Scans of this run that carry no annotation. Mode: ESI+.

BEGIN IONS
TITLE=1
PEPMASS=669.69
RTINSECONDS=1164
433.48 268
451.56 113
625.58 999
END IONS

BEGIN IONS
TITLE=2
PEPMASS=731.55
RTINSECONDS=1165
399.53 56
417.48 182
433.49 49
434.42 112
435.51 326
452.51 103
453.47 89
477.62 78
494.55 56
495.59 97
512.65 42
608.57 51
616.54 59
617.65 53
626.61 81
627.70 58
652.58 145
653.55 150
669.77 55
670.55 270
671.55 999
686.59 828
687.59 385
712.58 134
713.59 235
END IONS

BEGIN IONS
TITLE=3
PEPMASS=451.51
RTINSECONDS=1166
185.15 45
211.08 61
223.25 56
235.29 60
241.31 43
247.22 45
253.27 58
277.30 53
279.32 54
289.31 67
291.28 44
293.24 72
307.19 56
309.26 78
311.37 40
317.43 49
319.26 43
331.43 43
335.31 199
337.30 59
349.45 58
350.41 51
353.33 184
361.26 45
363.46 56
377.39 46
379.43 176
381.33 120
395.30 45
405.56 132
415.41 144
421.51 70
423.42 278
433.46 999
END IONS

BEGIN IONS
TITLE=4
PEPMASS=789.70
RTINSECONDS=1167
570.60 62
571.63 41
685.66 51
727.63 680
744.82 92
745.67 999
770.52 78
771.64 851
END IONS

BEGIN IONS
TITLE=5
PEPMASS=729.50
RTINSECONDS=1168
397.49 50
415.59 69
433.43 147
451.41 107
493.51 98
511.53 54
607.58 95
615.61 87
625.48 148
651.64 193
667.55 65
669.56 393
685.61 999
711.55 539
END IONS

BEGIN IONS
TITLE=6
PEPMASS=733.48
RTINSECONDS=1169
417.50 51
418.47 76
419.53 77
435.42 69
436.49 99
437.59 222
479.66 76
496.49 53
497.52 76
655.54 155
671.64 54
672.60 77
673.66 999
689.11 83
689.72 155
715.47 252
END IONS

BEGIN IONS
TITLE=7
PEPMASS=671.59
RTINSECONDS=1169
434.68 84
435.48 288
453.43 174
539.65 55
541.44 66
611.58 937
623.56 46
626.60 181
627.62 999
639.61 44
641.48 173
653.61 345
656.58 118
END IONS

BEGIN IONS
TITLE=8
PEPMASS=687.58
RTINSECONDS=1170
363.41 61
381.58 74
397.40 55
399.48 149
415.53 62
423.57 41
433.45 248
435.56 44
451.53 383
469.47 294
525.63 49
527.44 202
528.49 487
529.57 642
555.66 85
609.67 64
625.60 48
627.45 999
643.69 201
668.92 78
669.63 545
687.59 48
END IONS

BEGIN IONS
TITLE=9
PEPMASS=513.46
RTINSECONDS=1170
257.16 48
259.33 44
363.28 59
381.43 470
399.46 177
417.44 157
435.55 999
453.51 811
495.47 828
END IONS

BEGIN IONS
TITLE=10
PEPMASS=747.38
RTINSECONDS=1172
313.38 43
379.40 61
397.51 89
415.51 93
433.47 168
451.55 179
469.45 160
493.48 109
511.66 80
527.88 45
529.60 155
628.44 67
633.61 64
668.61 93
669.60 213
685.59 111
686.53 268
687.50 321
688.64 79
689.67 52
702.83 200
703.59 401
711.81 57
714.57 47
715.54 45
728.69 831
729.68 999
END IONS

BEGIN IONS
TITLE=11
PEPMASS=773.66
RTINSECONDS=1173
537.58 65
555.65 41
669.63 258
713.65 100
729.62 999
END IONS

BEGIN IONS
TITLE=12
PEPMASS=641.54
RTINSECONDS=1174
375.31 77
393.42 78
439.39 47
473.52 53
477.65 70
491.45 659
507.48 44
509.51 608
525.49 999
526.50 60
551.51 108
611.50 295
623.54 175
626.60 472
641.60 109
END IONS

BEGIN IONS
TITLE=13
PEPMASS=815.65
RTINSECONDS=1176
415.48 75
433.52 149
451.61 81
475.55 43
493.54 87
667.66 72
693.70 77
701.57 48
711.58 180
727.71 238
737.60 330
753.67 102
755.67 567
771.66 999
797.59 734
END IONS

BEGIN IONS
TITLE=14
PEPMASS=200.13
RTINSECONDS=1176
131.95 44
156.95 62
158.00 999
172.02 465
173.09 44
182.07 358
183.11 45
200.08 122
END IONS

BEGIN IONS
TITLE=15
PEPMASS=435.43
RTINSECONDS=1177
173.12 59
213.13 51
235.19 49
237.24 47
239.20 144
241.18 72
253.36 52
255.19 52
267.30 55
279.37 55
281.27 62
291.36 57
293.40 61
307.38 46
309.21 88
311.33 65
319.31 141
321.45 100
323.36 55
333.39 88
335.51 47
337.32 99
345.44 58
347.41 59
349.43 94
351.35 86
353.44 66
361.33 91
363.42 208
365.40 185
375.42 72
379.40 128
389.53 60
399.42 110
407.35 180
417.48 999
END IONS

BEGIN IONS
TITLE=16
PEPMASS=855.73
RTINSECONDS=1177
491.55 63
533.57 41
551.55 520
689.65 78
707.61 246
725.67 53
741.54 41
749.72 270
751.58 135
767.63 737
769.74 51
793.62 64
795.62 134
811.61 999
837.62 110
END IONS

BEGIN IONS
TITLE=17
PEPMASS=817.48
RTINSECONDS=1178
435.47 41
599.63 44
671.64 64
695.64 46
699.63 40
713.67 189
729.64 95
731.65 50
739.67 59
755.65 187
756.96 103
757.68 367
767.59 66
773.72 999
785.62 133
799.68 519
END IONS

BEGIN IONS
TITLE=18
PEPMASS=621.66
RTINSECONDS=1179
253.24 224
269.32 57
271.21 217
287.31 65
289.35 156
345.55 41
349.16 52
359.48 61
363.38 85
365.45 108
377.42 178
379.40 55
381.39 348
395.35 218
399.48 147
417.32 219
435.53 595
453.40 592
471.51 136
513.63 45
521.54 44
531.58 78
549.39 778
585.55 294
603.50 999
606.75 54
END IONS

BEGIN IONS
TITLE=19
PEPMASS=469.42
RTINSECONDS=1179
255.32 65
257.10 48
270.21 41
285.44 63
289.32 44
293.24 60
295.50 56
311.49 201
325.19 49
339.37 75
351.42 53
363.48 93
367.37 81
379.31 123
381.33 54
393.49 62
395.52 44
397.43 82
433.51 387
451.44 999
END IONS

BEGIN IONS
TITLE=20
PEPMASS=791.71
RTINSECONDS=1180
727.70 43
729.62 759
746.83 74
747.69 983
773.59 999
END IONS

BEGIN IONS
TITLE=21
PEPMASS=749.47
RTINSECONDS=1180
363.43 41
381.39 137
399.53 123
417.50 145
435.42 146
453.49 197
471.32 43
495.70 114
513.47 116
585.57 50
617.70 50
653.59 91
663.68 84
671.69 442
688.86 59
689.62 436
704.62 144
705.69 265
713.70 76
730.69 185
731.54 999
END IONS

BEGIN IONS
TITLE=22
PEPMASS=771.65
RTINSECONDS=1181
535.61 49
553.62 43
667.68 201
711.64 65
726.98 147
727.62 999
END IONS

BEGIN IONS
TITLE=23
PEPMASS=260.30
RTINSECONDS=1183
192.16 61
199.99 72
216.11 71
217.06 89
218.07 999
227.05 107
228.03 70
229.21 122
232.19 134
242.17 62
243.15 52
245.15 442
END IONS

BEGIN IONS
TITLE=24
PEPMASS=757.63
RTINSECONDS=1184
521.50 69
539.64 96
593.64 211
653.59 952
671.57 80
697.57 672
713.54 999
739.56 50
END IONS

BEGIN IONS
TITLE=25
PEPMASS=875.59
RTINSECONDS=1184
769.66 89
787.62 136
813.65 209
831.66 246
857.64 999
END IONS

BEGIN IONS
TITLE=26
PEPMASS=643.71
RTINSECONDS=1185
363.41 49
415.56 42
433.54 135
451.47 95
493.52 331
494.58 80
511.53 179
512.48 66
527.49 999
528.40 212
553.50 45
565.56 249
583.51 245
613.61 106
614.80 61
625.54 381
626.69 97
643.63 586
END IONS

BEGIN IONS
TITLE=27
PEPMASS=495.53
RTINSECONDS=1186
363.49 65
379.29 49
381.39 147
417.39 257
435.48 999
453.45 84
477.56 218
END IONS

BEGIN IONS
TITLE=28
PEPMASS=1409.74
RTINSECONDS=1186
641.56 63
642.54 66
683.65 104
684.68 62
685.84 97
686.65 123
701.66 265
702.67 164
703.68 76
719.51 106
727.74 108
728.89 75
729.82 72
743.70 62
745.68 171
746.84 48
762.07 108
787.61 53
788.80 50
789.65 49
790.72 69
806.44 126
1130.26 74
1304.08 60
1332.99 49
1348.94 999
1350.02 362
1351.14 249
1352.45 204
1365.05 170
1366.28 77
1376.99 69
1391.00 857
1391.99 407
1393.18 50
1394.05 54
END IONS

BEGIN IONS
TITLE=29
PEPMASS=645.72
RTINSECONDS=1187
417.55 118
435.39 227
453.42 100
477.48 54
494.52 90
495.57 230
512.67 42
513.46 151
527.52 76
528.50 193
529.46 469
567.47 98
585.60 390
586.59 999
627.54 322
645.58 427
END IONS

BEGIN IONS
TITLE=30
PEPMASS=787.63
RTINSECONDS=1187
551.52 95
569.61 270
683.56 185
725.61 506
727.63 116
743.56 999
769.56 994
END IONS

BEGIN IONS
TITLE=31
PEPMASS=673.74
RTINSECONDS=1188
436.93 48
437.62 42
523.57 119
541.56 130
542.70 48
543.41 999
544.54 204
583.57 42
613.58 236
629.64 169
640.87 42
641.63 273
642.59 77
643.52 129
644.37 42
655.59 318
656.63 41
673.63 486
END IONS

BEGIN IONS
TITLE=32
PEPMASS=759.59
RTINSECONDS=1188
541.61 41
595.75 87
627.48 41
654.80 82
655.67 418
667.73 66
699.60 999
715.53 660
741.57 87
END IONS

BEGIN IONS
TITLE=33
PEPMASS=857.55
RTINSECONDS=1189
535.58 173
553.54 143
691.65 46
709.67 248
727.60 57
751.69 349
753.56 118
769.61 710
771.60 66
797.65 109
813.60 999
END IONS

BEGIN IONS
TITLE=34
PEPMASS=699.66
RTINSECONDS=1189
365.29 49
537.56 999
538.48 159
639.59 42
681.54 325
END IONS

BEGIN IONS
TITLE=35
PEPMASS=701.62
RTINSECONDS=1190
537.55 40
538.54 94
539.51 108
641.58 999
643.61 44
683.54 639
END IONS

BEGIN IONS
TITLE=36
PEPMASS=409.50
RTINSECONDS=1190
220.84 98
237.24 47
238.19 49
269.25 617
283.33 142
295.18 999
309.27 986
310.52 54
325.44 303
335.52 207
353.42 350
365.31 83
391.25 357
392.28 158
END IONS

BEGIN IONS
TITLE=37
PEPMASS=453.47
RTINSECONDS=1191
147.84 41
163.21 53
174.31 41
187.09 62
209.17 44
215.23 43
235.36 86
237.15 58
239.25 111
247.19 143
250.44 43
257.47 93
271.33 58
279.11 68
283.52 64
291.76 41
295.18 45
309.18 55
313.44 96
319.38 92
335.41 55
337.41 213
339.33 54
351.40 52
355.32 57
359.56 41
363.52 53
365.32 48
377.34 78
381.39 122
407.44 83
417.53 241
421.46 209
425.44 222
435.51 999
453.32 57
END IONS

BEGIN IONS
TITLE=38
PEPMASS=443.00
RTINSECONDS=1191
170.99 50
201.11 80
225.21 65
247.50 148
259.24 198
283.07 56
299.45 154
305.25 92
311.66 53
317.48 137
319.55 113
320.27 65
351.25 120
357.35 121
359.23 175
368.95 999
370.02 461
375.22 85
375.85 98
386.78 485
393.39 155
397.41 88
399.54 104
407.26 247
411.42 315
413.51 69
414.20 46
425.34 436
END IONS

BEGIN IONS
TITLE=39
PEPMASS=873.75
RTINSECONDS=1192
509.66 57
536.64 41
551.55 358
569.58 995
665.70 62
707.68 44
725.66 312
743.66 67
767.68 385
769.58 384
785.60 540
787.79 49
795.56 57
811.61 510
813.60 999
829.57 918
837.55 63
855.57 987
END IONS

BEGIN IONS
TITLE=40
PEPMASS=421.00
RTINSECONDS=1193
171.35 66
183.35 50
197.19 58
201.29 100
221.99 55
229.21 53
231.16 73
239.28 57
251.43 98
253.44 112
263.27 51
289.20 57
293.44 58
311.41 61
317.16 111
319.43 60
321.34 51
343.54 52
361.42 82
362.26 86
363.21 89
365.25 114
375.44 137
377.23 587
379.64 66
381.86 68
385.56 137
387.91 61
388.54 102
389.36 71
391.02 122
393.36 81
402.23 77
403.32 999
406.34 104
411.68 72
END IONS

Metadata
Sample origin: Actaea racemosa
Mass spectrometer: LTQ XL
Sample: material: seed extract
Dataset: Analysis of botanicals and botanical supplements by LC-MS/MS-based molecular networking: approaches for annotating plant metabolites and authentication
MassIVE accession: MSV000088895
